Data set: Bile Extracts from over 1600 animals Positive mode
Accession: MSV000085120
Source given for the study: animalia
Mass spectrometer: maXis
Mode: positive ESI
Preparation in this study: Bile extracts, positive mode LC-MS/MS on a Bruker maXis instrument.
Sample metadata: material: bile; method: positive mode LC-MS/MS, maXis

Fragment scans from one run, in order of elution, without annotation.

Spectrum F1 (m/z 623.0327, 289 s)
mzs: [623.034,559.028,558.018,541.007,540.006,478.976,477.989,475.994,457.983,455.986,415.972,413.977,395.965,393.969,373.963,353.955,351.957,333.951,331.953,309.956,290.929,289.945,269.939]
intensities: [94,5,33,11,100,6,45,24,7,24,15,17,5,30,4,5,11,4,14,4,5,6,6]

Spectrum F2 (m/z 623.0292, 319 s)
mzs: [623.029,558.014,541.013,540.006,478.992,477.990,477.910,476.992,475.995,457.984,455.988,416.955,415.975,413.975,395.964,393.965,373.967,371.970,353.953,351.956,349.964,331.955,329.957,290.930,289.943,287.951,269.936,247.933,125.993]
intensities: [98,31,13,100,7,45,4,5,27,9,23,4,17,18,5,21,6,5,5,10,4,15,4,4,9,6,7,5,4]

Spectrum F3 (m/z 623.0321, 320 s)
mzs: [623.032,559.027,558.018,541.003,540.005,478.987,477.989,475.989,457.989,455.984,415.971,414.962,413.978,411.975,395.958,393.964,353.951,351.964,349.970,331.956,311.947,291.941,290.935,289.943,287.939]
intensities: [88,5,29,12,100,8,41,23,6,22,12,5,16,5,5,21,6,7,4,16,6,5,6,11,7]

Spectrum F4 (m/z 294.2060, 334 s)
mzs: [276.196,208.167,192.149,191.138,179.028,149.095,136.087,135.068,135.048,122.070,121.067,103.056]
intensities: [8,5,4,11,5,22,7,13,5,6,100,5]

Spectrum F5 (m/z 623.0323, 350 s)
mzs: [623.034,559.018,558.017,541.007,540.006,478.988,477.988,475.993,457.977,455.989,415.975,413.974,394.962,393.967,351.959,333.950,331.955,329.956,311.945,309.949,291.940,290.927,289.941,287.946,274.931,269.943,204.970,125.991]
intensities: [81,5,32,12,100,6,43,24,6,19,14,16,4,19,12,5,12,7,4,4,7,6,6,5,5,4,4,5]

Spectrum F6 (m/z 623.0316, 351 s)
mzs: [623.031,559.026,558.014,541.012,540.004,539.894,478.985,477.989,475.994,457.982,456.984,455.989,416.955,415.968,413.976,393.971,373.964,353.953,352.947,351.962,333.956,331.954,329.955,291.933,290.928,289.948,287.946,125.993]
intensities: [85,5,36,16,100,4,5,38,26,8,4,23,5,15,13,23,5,5,6,8,5,12,5,6,5,4,7,5]

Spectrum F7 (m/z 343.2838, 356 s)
mzs: [327.078,327.033,265.267,264.267,261.153,256.265,247.223,185.072,184.075,168.075,124.999,110.101,95.092]
intensities: [33,5,10,57,4,7,4,9,100,4,9,5,5]

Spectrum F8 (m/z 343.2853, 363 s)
mzs: [328.046,327.081,265.276,264.266,250.259,233.047,185.075,184.074,170.011,124.986]
intensities: [5,24,16,44,5,6,4,100,5,7]

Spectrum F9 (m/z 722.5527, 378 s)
mzs: [667.473,666.480,543.493,542.488,542.391,520.502,502.483,184.075,184.036,146.987]
intensities: [25,100,18,68,6,5,7,35,5,19]

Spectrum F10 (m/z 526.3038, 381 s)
mzs: [465.240,342.304,341.307,341.235,285.284,186.077,184.074,167.981,104.108]
intensities: [12,10,37,5,8,4,100,5,9]

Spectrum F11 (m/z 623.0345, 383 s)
mzs: [623.030,559.018,558.018,557.907,541.011,540.008,539.907,478.990,477.992,475.996,457.975,455.990,416.965,415.971,413.978,395.966,393.969,373.959,353.955,351.959,333.958,331.949,329.952,311.951,290.921,289.946,287.953,247.933,125.991]
intensities: [95,5,44,4,9,100,7,7,47,24,5,21,5,15,14,6,25,4,7,10,4,12,4,5,7,12,5,5,4]

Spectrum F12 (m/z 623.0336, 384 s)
mzs: [623.034,559.007,558.017,541.015,540.973,540.005,477.989,477.006,475.994,457.986,455.990,416.953,415.971,413.972,411.975,393.971,373.963,353.954,352.945,351.958,349.966,333.946,331.957,329.960,291.940,290.925,289.942,287.944,269.935,184.073]
intensities: [100,6,31,14,5,93,44,5,24,10,22,4,22,14,5,21,6,4,4,5,4,5,13,6,4,6,9,7,8,5]

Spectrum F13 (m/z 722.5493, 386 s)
mzs: [667.488,667.441,666.482,543.487,542.491,280.262,256.912,184.073,146.986]
intensities: [22,9,100,15,86,5,4,39,19]

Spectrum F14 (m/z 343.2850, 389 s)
mzs: [327.079,265.274,264.269,256.262,185.075,184.074,124.999]
intensities: [9,17,48,4,12,100,7]

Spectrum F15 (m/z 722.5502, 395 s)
mzs: [667.481,666.480,543.492,542.490,185.077,184.075,146.984]
intensities: [21,100,14,60,4,32,18]

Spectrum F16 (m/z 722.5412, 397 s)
mzs: [667.492,667.369,666.480,543.482,542.488,520.499,502.499,184.077,146.983]
intensities: [25,4,100,12,67,4,7,31,12]

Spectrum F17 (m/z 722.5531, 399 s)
mzs: [667.486,666.484,666.340,543.490,542.491,520.510,502.488,184.074,146.982]
intensities: [23,100,6,12,71,4,7,34,8]

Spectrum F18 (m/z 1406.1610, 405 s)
mzs: [727.586,727.545,726.567,726.508,725.549,704.571,703.577,666.488,367.135,198.091,185.078,184.075,104.109]
intensities: [5,7,11,4,24,14,22,7,6,5,7,100,17]

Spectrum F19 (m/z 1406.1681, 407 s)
mzs: [1406.155,726.557,725.538,704.567,703.563,184.074,184.031,184.001]
intensities: [6,17,17,8,19,100,4,4]

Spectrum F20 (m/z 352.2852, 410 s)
mzs: [265.272,264.267,184.074,125.003]
intensities: [12,57,100,8]

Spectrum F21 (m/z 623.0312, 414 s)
mzs: [623.031,602.012,558.015,541.010,540.006,478.994,477.989,477.911,475.994,457.979,455.988,415.974,413.975,395.965,393.969,373.965,354.949,353.956,352.946,351.957,349.969,333.953,331.951,329.957,309.942,292.920,291.938,290.934,289.950,287.947,269.935,245.941,204.977]
intensities: [88,4,33,14,100,5,41,4,21,9,22,18,16,5,20,5,6,7,6,7,7,8,13,5,4,4,6,4,10,5,7,4,7]

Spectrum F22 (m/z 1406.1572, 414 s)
mzs: [1406.166,726.553,725.557,704.570,703.579,666.471,185.075,184.074,184.034]
intensities: [9,14,20,9,19,5,11,100,6]

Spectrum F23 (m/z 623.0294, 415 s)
mzs: [623.031,559.026,558.020,541.005,540.008,539.892,496.007,478.958,477.989,475.990,457.980,456.987,455.989,415.974,413.979,393.967,393.923,353.956,351.964,331.950,329.964,311.943,292.919,291.944,290.927,289.941,287.947,274.932,269.932,204.973,125.993]
intensities: [100,5,40,13,100,6,4,4,40,26,5,4,24,16,17,27,4,7,11,14,6,5,6,5,5,11,11,6,5,7,5]

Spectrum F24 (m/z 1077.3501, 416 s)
mzs: [1042.055,727.542,727.497,726.563,725.562,667.507,667.446,667.090,666.492,666.447,524.483,184.074,104.101]
intensities: [6,15,5,69,100,12,6,6,15,11,6,17,7]

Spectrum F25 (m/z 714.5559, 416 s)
mzs: [667.498,666.478,542.487,185.078,184.074]
intensities: [4,11,7,6,100]

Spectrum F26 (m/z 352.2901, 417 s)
mzs: [265.270,264.268,185.075,184.074,125.001]
intensities: [12,59,5,100,8]

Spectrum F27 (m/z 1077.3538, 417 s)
mzs: [782.479,727.545,727.498,726.569,726.320,725.559,667.447,666.491,184.073,104.108]
intensities: [5,12,8,50,6,100,10,32,8,12]

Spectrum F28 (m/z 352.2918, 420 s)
mzs: [265.272,264.269,185.077,184.074,125.001]
intensities: [13,61,6,100,8]

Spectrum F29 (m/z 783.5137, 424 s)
mzs: [783.519,781.160,727.563,726.558,726.384,725.558,725.373,668.512,667.495,666.484,544.491,543.499,543.430,542.488,463.268,462.265,337.250,337.223,325.143,208.064,184.072,146.986,126.056]
intensities: [12,5,24,41,4,100,6,4,24,63,4,7,4,15,7,17,6,4,4,6,33,11,6]

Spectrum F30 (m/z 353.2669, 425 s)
mzs: [265.272,264.267,185.078,184.074,125.001]
intensities: [8,59,7,100,10]

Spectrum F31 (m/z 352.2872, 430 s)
mzs: [265.271,264.269,185.078,184.074,125.002]
intensities: [12,51,6,100,7]

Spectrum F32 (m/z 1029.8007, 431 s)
mzs: [728.565,727.576,726.558,726.490,725.558,692.665,692.601,669.501,668.458,667.480,666.487,666.394,666.342,544.497,543.482,542.492,146.980]
intensities: [9,21,52,16,100,5,5,5,10,29,94,11,5,7,11,31,7]

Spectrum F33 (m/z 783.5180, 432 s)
mzs: [776.581,727.561,727.510,726.546,725.560,725.508,723.505,668.487,668.446,667.477,667.417,666.485,544.497,543.489,542.495,542.436,542.356,466.126,463.271,462.250,458.277,388.087,337.251,319.239,210.058,208.066,206.060,184.074,146.986,126.029]
intensities: [6,25,12,22,41,30,6,14,7,32,18,90,20,47,89,32,7,6,6,6,6,6,19,6,7,5,7,100,33,7]

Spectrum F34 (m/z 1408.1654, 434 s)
mzs: [1408.177,1406.175,725.560,725.522,705.580,704.581,703.566,184.074]
intensities: [6,4,11,4,8,10,20,100]

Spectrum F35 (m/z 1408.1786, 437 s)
mzs: [727.567,725.554,706.589,705.588,704.575,703.576,185.080,184.074]
intensities: [4,7,6,13,9,18,4,100]

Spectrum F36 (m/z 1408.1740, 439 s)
mzs: [1408.173,727.581,726.556,725.564,725.511,706.590,705.594,704.571,703.572,184.075]
intensities: [4,4,4,8,4,8,12,14,18,100]

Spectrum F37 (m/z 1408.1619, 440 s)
mzs: [727.572,726.565,725.559,706.570,705.591,704.574,703.583,185.079,184.075]
intensities: [4,4,7,4,17,9,15,7,100]

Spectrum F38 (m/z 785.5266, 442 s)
mzs: [728.581,728.523,727.568,726.564,725.554,669.500,668.504,667.482,666.483,544.505,543.486,542.492,462.275,184.073,146.981]
intensities: [7,4,18,10,17,8,14,10,24,19,7,22,5,100,16]

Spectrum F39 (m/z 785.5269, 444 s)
mzs: [728.580,728.524,727.578,727.528,726.554,725.554,670.525,669.480,668.500,668.399,668.323,667.479,666.475,545.507,544.507,544.422,543.483,543.404,542.494,462.262,185.077,185.060,184.074,146.984,134.989]
intensities: [23,9,18,15,17,41,6,9,42,6,4,16,39,13,34,5,23,7,46,8,12,5,100,26,5]

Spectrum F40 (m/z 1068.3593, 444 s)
mzs: [793.477,728.574,727.572,726.543,725.553,725.425,706.601,705.591,704.562,703.585,703.536,668.485,666.467,204.090,184.074]
intensities: [4,19,34,11,26,4,11,18,10,13,6,6,7,5,100]
